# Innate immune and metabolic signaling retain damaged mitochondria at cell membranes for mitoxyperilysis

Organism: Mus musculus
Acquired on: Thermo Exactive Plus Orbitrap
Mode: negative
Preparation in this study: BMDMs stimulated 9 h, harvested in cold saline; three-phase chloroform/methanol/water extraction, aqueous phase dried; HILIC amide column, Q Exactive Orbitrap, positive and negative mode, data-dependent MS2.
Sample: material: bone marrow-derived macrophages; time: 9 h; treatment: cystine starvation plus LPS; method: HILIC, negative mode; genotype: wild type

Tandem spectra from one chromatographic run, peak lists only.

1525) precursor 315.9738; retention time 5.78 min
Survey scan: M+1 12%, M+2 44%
{78.9186, 999}
{80.9166, 978}
{160.8431, 750}
{285.2958, 87}
{221.8317, 68}
{80.0841, 58}
{54.9429, 54}
{71.0179, 53}
{78.9918, 52}
{72.0135, 51}

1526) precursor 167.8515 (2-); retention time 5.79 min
{167.8517, 999}
{78.9186, 155}
{109.3491, 11}
{124.4981, 9}
{66.1286, 9}
{180.5582, 9}
{131.6001, 9}
{60.9506, 8}
{62.6642, 8}
{70.2097, 7}
{77.9292, 7}
{50.8085, 7}
{66.0423, 6}

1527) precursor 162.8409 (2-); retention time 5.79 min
{80.9166, 999}
{162.8411, 278}
{116.9209, 20}

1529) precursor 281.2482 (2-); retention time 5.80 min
{281.2487, 999}
{273.2150, 26}
{225.9443, 25}
{248.2693, 24}
{124.5569, 24}
{189.1539, 23}
{217.8422, 23}
{249.4043, 22}
{145.6036, 22}
{255.1534, 22}
{90.2567, 21}
{75.0552, 21}
{97.8821, 21}
{85.0474, 20}
{251.4146, 20}
{70.5364, 19}
{230.0931, 19}
{144.4782, 19}
{71.3176, 19}
{156.7593, 19}
{259.7607, 19}
{164.2878, 19}

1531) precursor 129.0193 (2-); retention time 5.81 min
{85.0293, 999}
{129.0194, 141}

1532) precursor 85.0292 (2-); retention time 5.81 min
{85.0293, 999}
{88.3667, 14}
{97.0557, 13}
{51.5133, 12}
{75.9174, 11}
{75.5621, 11}
{72.9089, 10}
{92.1643, 10}
{60.5501, 10}
{56.6926, 10}
{51.0994, 10}
{51.6780, 10}
{60.4664, 9}

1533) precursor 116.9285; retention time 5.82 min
{116.9286, 999}
{99.9258, 112}

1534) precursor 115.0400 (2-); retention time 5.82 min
{71.0498, 999}
{115.0401, 559}
{71.0135, 196}
{97.0294, 133}
{97.9312, 47}
{91.6335, 27}
{84.0379, 21}
{52.9367, 21}
{64.9438, 20}
{53.0027, 19}
{74.2500, 18}
{60.9965, 18}

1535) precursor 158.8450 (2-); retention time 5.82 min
{78.9186, 999}
{158.8452, 264}
{116.9287, 29}
{123.9020, 17}

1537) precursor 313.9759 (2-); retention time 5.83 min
{78.9186, 999}
{158.8453, 396}
{308.0676, 136}
{293.6593, 128}
{243.1139, 118}
{197.2594, 115}
{139.2057, 109}
{193.8853, 105}
{208.0166, 100}
{111.8596, 99}
{134.8712, 97}
{105.3205, 97}
{68.3095, 95}
{106.5036, 91}
{106.4291, 84}
{57.4416, 82}
{69.4350, 79}
{54.2863, 79}
{70.9490, 76}
{51.0729, 72}

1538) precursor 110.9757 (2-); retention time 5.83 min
{110.9758, 999}
{79.9571, 84}
{95.9523, 12}
{91.6335, 9}
{84.2269, 7}
{80.9649, 6}
{128.1692, 6}
{125.8513, 6}
{78.1744, 6}
{65.3049, 6}
{69.4895, 6}
{103.8371, 6}
{75.2824, 6}
{76.5033, 5}
{72.3475, 5}

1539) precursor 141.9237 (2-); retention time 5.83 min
{99.9258, 999}
{109.9340, 731}
{141.9239, 385}
{145.6232, 28}
{91.6327, 26}
{161.0819, 22}
{148.7705, 21}
{96.9664, 21}
{82.9679, 21}
{119.2829, 21}
{77.0871, 20}
{161.5429, 20}
{71.0485, 18}
{57.2592, 17}
{79.5279, 17}
{56.6843, 16}

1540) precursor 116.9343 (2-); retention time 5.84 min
{116.9344, 999}
{99.9258, 761}
{73.0291, 55}

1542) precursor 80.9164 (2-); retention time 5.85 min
{80.9165, 999}

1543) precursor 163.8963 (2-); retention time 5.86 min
{78.9186, 999}
{61.9878, 456}
{163.8967, 216}
{140.0956, 15}
{161.4791, 14}
{74.5005, 13}
{162.3217, 13}
{79.6614, 13}
{118.9813, 12}
{155.1386, 12}
{117.3438, 11}
{56.6216, 11}
{59.2282, 11}
{66.7605, 11}
{79.6043, 11}
{67.5114, 10}

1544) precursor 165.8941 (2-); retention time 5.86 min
{80.9166, 999}
{61.9878, 420}
{165.8945, 256}
{151.3589, 13}
{79.9572, 13}
{177.9058, 12}
{68.7402, 11}
{111.5371, 11}
{163.9373, 11}
{107.7140, 11}
{178.1940, 10}
{153.3824, 10}

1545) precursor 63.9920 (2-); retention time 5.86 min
{63.9921, 999}

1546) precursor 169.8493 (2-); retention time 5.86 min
{169.8497, 999}
{80.9166, 104}
{78.9185, 35}
{150.2180, 9}
{93.0544, 8}
{141.5020, 8}
{88.3256, 8}
{167.3754, 8}
{74.1021, 7}
{91.6325, 7}
{149.8374, 7}
{72.2879, 7}
{66.9029, 7}
{67.5937, 7}
{50.6741, 7}
{68.8505, 7}
{59.2384, 7}
{67.6152, 7}
{68.2148, 6}
{58.7549, 6}

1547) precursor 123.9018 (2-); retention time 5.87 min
{123.9021, 999}
{79.9571, 22}
{94.9807, 17}
{91.6341, 13}
{95.9844, 12}
{91.6316, 11}
{142.2262, 10}
{92.1874, 10}
{125.9545, 9}
{90.6883, 9}
{82.6499, 9}
{88.8057, 9}
{128.5437, 9}
{63.5308, 9}
{93.0062, 9}
{88.5678, 8}
{60.6109, 8}
{96.6802, 8}
{59.5675, 7}
{52.0140, 7}

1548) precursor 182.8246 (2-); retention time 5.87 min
{182.8250, 999}
{78.9186, 554}
{80.9165, 481}
{98.9948, 35}
{111.3640, 32}
{162.3283, 30}
{130.5661, 29}
{120.6189, 28}
{90.0422, 28}
{76.7079, 28}
{82.3131, 26}
{56.9669, 26}
{81.5227, 26}
{54.5387, 25}
{88.5654, 25}
{51.9230, 23}

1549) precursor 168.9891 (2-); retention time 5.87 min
{168.9894, 999}
{80.9166, 340}
{91.6334, 100}
{164.7602, 89}
{124.0976, 88}
{141.0562, 86}
{128.9618, 86}
{110.8136, 79}
{110.0421, 77}
{83.1775, 75}
{181.2154, 74}
{158.2262, 73}
{122.6890, 72}
{95.2763, 70}
{80.9259, 70}
{95.7539, 69}
{101.2159, 68}
{136.7837, 68}
{85.6505, 68}
{101.8443, 67}
{90.9134, 65}
{83.6515, 65}

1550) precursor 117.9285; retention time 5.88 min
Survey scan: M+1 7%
{117.9287, 999}
{100.9259, 116}
{80.1024, 12}
{53.9717, 10}

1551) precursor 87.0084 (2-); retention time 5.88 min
{87.0086, 999}
{54.3595, 558}
{68.4800, 529}
{72.7441, 527}
{74.2667, 515}
{102.2744, 514}
{66.0538, 503}
{69.5631, 462}
{51.1917, 449}
{50.7405, 441}

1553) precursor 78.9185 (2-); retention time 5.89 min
{78.9186, 999}

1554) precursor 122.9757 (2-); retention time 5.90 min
{122.9759, 999}
{79.9571, 519}
{94.9808, 468}
{64.9698, 17}
{59.0132, 16}

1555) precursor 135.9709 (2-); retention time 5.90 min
{135.9710, 999}
{109.9420, 66}
{80.9649, 58}
{105.9605, 22}

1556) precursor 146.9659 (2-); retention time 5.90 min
{61.9878, 999}
{146.9663, 17}

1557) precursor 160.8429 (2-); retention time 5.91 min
{78.9186, 999}
{80.9165, 980}
{160.8431, 531}
{123.9021, 31}
{125.9002, 30}
{123.4442, 13}
{143.0355, 13}
{94.7337, 13}
{132.0802, 12}
{95.9095, 12}
{71.2869, 12}
{79.3124, 12}
{131.8315, 12}
{120.9361, 12}
{98.4613, 11}
{91.6321, 11}
{107.4528, 11}
{55.5098, 11}
{69.8357, 11}
{112.7979, 11}

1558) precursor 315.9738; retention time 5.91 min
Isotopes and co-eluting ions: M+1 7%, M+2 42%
{78.9185, 999}
{80.9165, 878}
{160.8426, 769}
{296.9939, 139}
{214.0845, 124}
{79.0295, 94}
{51.8937, 89}
{67.9375, 86}

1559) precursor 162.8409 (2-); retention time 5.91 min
{80.9165, 999}
{162.8410, 258}
{116.9207, 30}
{125.8997, 16}
{108.6186, 14}
{91.6328, 14}
{99.7486, 14}
{151.8279, 12}
{173.3996, 12}
{93.7873, 12}
{96.9451, 12}
{72.8956, 11}
{64.1448, 11}
{74.1219, 11}

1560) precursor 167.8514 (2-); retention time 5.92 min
{167.8516, 999}
{78.9185, 223}
{121.1168, 24}
{160.8767, 22}
{149.6044, 21}
{188.0610, 20}
{183.9339, 20}
{108.5750, 19}
{131.2424, 19}
{116.9524, 19}
{63.3642, 19}
{111.6317, 19}
{154.2255, 19}
{118.2265, 18}
{64.8849, 18}
{100.7890, 17}
{56.1888, 17}
{68.9980, 17}
{98.4848, 17}
{149.0300, 17}
{83.3671, 17}
{78.6210, 16}

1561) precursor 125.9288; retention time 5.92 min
{125.9289, 999}
{72.0537, 19}
{50.0317, 18}

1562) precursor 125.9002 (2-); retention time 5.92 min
{125.8999, 999}
{78.7892, 17}
{91.6331, 17}
{67.8050, 14}
{75.3556, 14}
{57.1867, 14}
{51.9832, 14}
{84.6741, 14}
{54.8961, 13}
{56.9800, 13}
{53.9279, 12}

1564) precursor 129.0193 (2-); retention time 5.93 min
{85.0293, 999}
{129.0193, 121}
{116.4942, 13}
{72.5048, 10}
{62.2447, 10}

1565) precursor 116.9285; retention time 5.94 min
{116.9286, 999}
{99.9258, 111}

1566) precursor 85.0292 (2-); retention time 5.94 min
{85.0293, 999}
{79.2388, 25}
{86.7572, 24}
{72.7104, 24}
{94.4525, 23}
{104.5077, 23}
{73.6879, 23}
{95.0847, 23}
{50.1230, 23}
{68.0731, 23}
{60.2767, 21}
{104.6787, 21}
{89.1541, 21}
{70.4722, 21}
{75.0310, 21}
{58.1334, 20}
{54.1521, 18}

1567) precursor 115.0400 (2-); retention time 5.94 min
{71.0498, 999}
{115.0401, 506}
{97.0294, 143}
{71.0135, 139}
{97.9314, 34}
{125.4536, 17}
{79.8847, 16}
{107.2584, 16}

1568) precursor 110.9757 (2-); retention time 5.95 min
{110.9758, 999}
{79.9571, 86}
{95.9522, 26}
{80.9649, 12}
{77.3641, 7}
{114.2176, 7}
{82.3500, 7}
{68.9087, 7}
{58.4352, 6}
{95.6374, 6}
{67.9009, 6}
{85.2778, 6}
{72.4222, 6}
{73.1110, 6}
{50.2814, 5}
{66.0226, 5}
{56.3245, 5}
{63.3695, 5}

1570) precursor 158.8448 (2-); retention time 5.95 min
{78.9186, 999}
{158.8453, 231}
{123.9024, 183}
{116.9286, 103}
{143.4652, 27}
{169.8088, 26}
{115.0764, 26}
{178.6803, 24}
{125.5352, 24}
{114.9492, 24}
{102.4084, 24}
{129.2673, 23}
{117.4414, 23}
{77.1174, 23}
{95.6712, 22}
{115.9979, 22}
{83.2658, 21}
{96.7091, 21}
{68.3430, 21}
{64.9270, 21}
{65.7142, 20}
{108.1268, 20}

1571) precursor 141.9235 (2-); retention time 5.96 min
{99.9258, 999}
{109.9339, 649}
{141.9238, 398}
{91.6315, 79}
{91.6341, 49}
{163.0967, 38}
{65.8265, 34}
{164.2759, 33}
{70.6426, 33}
{55.8365, 32}
{59.7604, 32}
{57.4933, 29}
{55.5753, 27}
{50.9611, 26}
{50.0295, 24}
{50.2388, 24}
{57.0606, 24}

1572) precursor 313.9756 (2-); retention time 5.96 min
{78.9185, 999}
{158.8451, 323}
{147.9687, 207}
{339.0568, 167}
{221.3123, 166}
{279.8254, 155}
{175.6837, 154}
{169.2289, 146}
{193.4871, 142}
{87.6461, 140}
{102.6851, 136}
{74.3435, 134}
{55.3304, 130}
{125.9343, 129}
{105.5237, 126}
{129.0733, 126}
{105.9884, 125}
{77.0712, 123}
{100.5601, 120}
{62.7049, 119}
{59.3433, 116}
{51.4480, 114}

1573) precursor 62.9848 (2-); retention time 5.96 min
{62.9849, 999}
{62.9920, 338}

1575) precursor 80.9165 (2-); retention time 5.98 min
{80.9165, 999}

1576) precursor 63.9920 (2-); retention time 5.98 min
{63.9921, 999}

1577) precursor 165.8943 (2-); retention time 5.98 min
{80.9166, 999}
{61.9878, 458}
{165.8945, 237}
{138.0198, 19}
{181.3632, 18}
{132.7905, 17}
{184.6534, 17}
{113.9806, 16}
{95.8643, 16}
{132.5216, 16}
{89.1340, 16}
{71.7922, 15}
{118.5116, 15}
{168.9133, 15}
{69.7911, 14}
{183.5446, 14}
{51.7909, 14}
{81.2918, 13}
{75.3939, 13}
{75.2698, 13}
{79.0615, 12}
{57.6582, 11}

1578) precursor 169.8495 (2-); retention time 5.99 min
{169.8497, 999}
{80.9166, 106}
{78.9186, 50}
{158.4317, 14}
{77.8463, 13}
{131.5216, 13}
{100.2324, 13}
{163.3574, 12}
{90.3997, 12}
{88.5243, 11}
{67.8803, 11}
{72.0661, 11}
{58.8820, 11}

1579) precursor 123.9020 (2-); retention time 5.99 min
{123.9021, 999}
{95.9842, 16}
{79.9570, 16}
{138.8240, 9}
{135.2214, 8}
{110.7861, 8}
{75.1485, 8}
{83.5675, 8}
{80.9563, 8}
{128.5670, 7}
{96.3559, 7}
{93.0296, 7}
{60.0165, 7}
{69.8978, 7}
{101.4560, 7}
{52.0729, 6}
{70.6788, 6}
{61.4501, 6}
{51.5205, 6}
{50.7903, 6}
{50.9915, 6}
{51.6403, 5}

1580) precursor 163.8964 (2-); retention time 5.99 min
{78.9186, 999}
{61.9879, 465}
{163.8965, 211}
{155.1517, 24}
{81.2251, 23}
{144.2102, 22}
{90.4707, 21}
{102.5641, 21}
{74.3141, 21}
{89.9976, 21}
{68.2567, 21}
{59.4190, 21}
{60.1874, 18}
{57.5567, 18}
{56.3040, 17}
{53.9448, 16}
{62.4446, 16}
{52.2612, 16}

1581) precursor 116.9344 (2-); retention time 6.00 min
{116.9345, 999}
{99.9258, 606}

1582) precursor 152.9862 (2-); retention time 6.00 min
{120.9602, 999}
{152.9865, 771}
{79.9571, 387}
{76.9698, 179}
{91.6335, 49}
{142.8954, 38}
{115.9913, 37}
{170.6825, 36}
{67.1211, 32}
{100.7496, 32}
{77.6901, 31}
{72.8735, 31}
{96.2257, 30}
{79.5034, 30}
{62.1826, 30}
{60.7248, 29}
{78.9465, 29}
{60.4595, 27}

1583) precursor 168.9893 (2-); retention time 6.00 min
{168.9895, 999}
{80.9165, 131}
{68.6807, 80}
{136.9130, 80}
{180.5508, 76}
{110.2360, 75}
{115.6027, 68}
{96.4432, 67}
{108.5674, 66}
{86.6883, 64}
{63.7935, 62}
{68.1007, 62}

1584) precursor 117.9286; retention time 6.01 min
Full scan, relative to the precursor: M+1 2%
{117.9287, 999}
{100.9259, 91}
{72.9479, 10}
{51.0489, 10}

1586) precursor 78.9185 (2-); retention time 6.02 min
{78.9186, 999}

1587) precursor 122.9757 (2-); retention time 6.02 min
{122.9758, 999}
{79.9571, 530}
{94.9808, 517}
{64.9698, 24}
{59.0132, 8}

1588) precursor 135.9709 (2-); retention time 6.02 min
{135.9711, 999}
{80.9649, 66}
{109.9420, 56}
{105.9604, 17}

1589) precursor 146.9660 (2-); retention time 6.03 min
{61.9878, 999}
{146.9658, 13}

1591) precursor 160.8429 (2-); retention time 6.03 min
{78.9186, 999}
{80.9166, 918}
{160.8429, 587}
{125.9002, 327}
{123.9021, 82}
{145.8908, 48}
{91.6336, 47}
{162.4191, 47}
{89.3620, 43}
{120.0204, 43}
{107.7502, 43}
{65.9424, 41}
{61.2595, 41}
{83.6497, 40}
{97.0714, 38}
{86.5515, 38}
{96.5200, 38}
{77.0755, 38}
{94.2699, 37}
{79.9825, 36}
{70.4264, 35}

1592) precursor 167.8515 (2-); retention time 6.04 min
{167.8517, 999}
{78.9186, 160}
{164.3391, 26}
{153.3918, 23}
{137.1503, 23}
{66.0726, 21}
{72.6134, 20}
{112.4058, 20}
{122.6394, 20}
{83.7623, 20}
{85.3188, 20}
{147.8329, 19}
{72.3877, 18}
{64.2341, 16}
{50.7769, 16}
{50.2190, 16}

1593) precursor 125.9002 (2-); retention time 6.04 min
{125.8999, 999}
{91.6340, 28}
{91.6315, 20}
{88.1153, 13}
{70.1455, 12}
{96.9695, 12}
{50.6555, 10}
{74.1399, 10}
{61.7884, 10}
{52.9074, 10}
{71.2985, 9}
{51.4789, 9}
{54.2799, 9}

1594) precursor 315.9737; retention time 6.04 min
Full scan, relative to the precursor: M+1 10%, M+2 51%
{78.9184, 999}
{80.9165, 816}
{160.8432, 441}
{314.3654, 217}
{231.0379, 210}
{306.3312, 210}
{288.8005, 205}
{165.8892, 204}
{286.2487, 201}
{300.2549, 201}
{70.0761, 188}
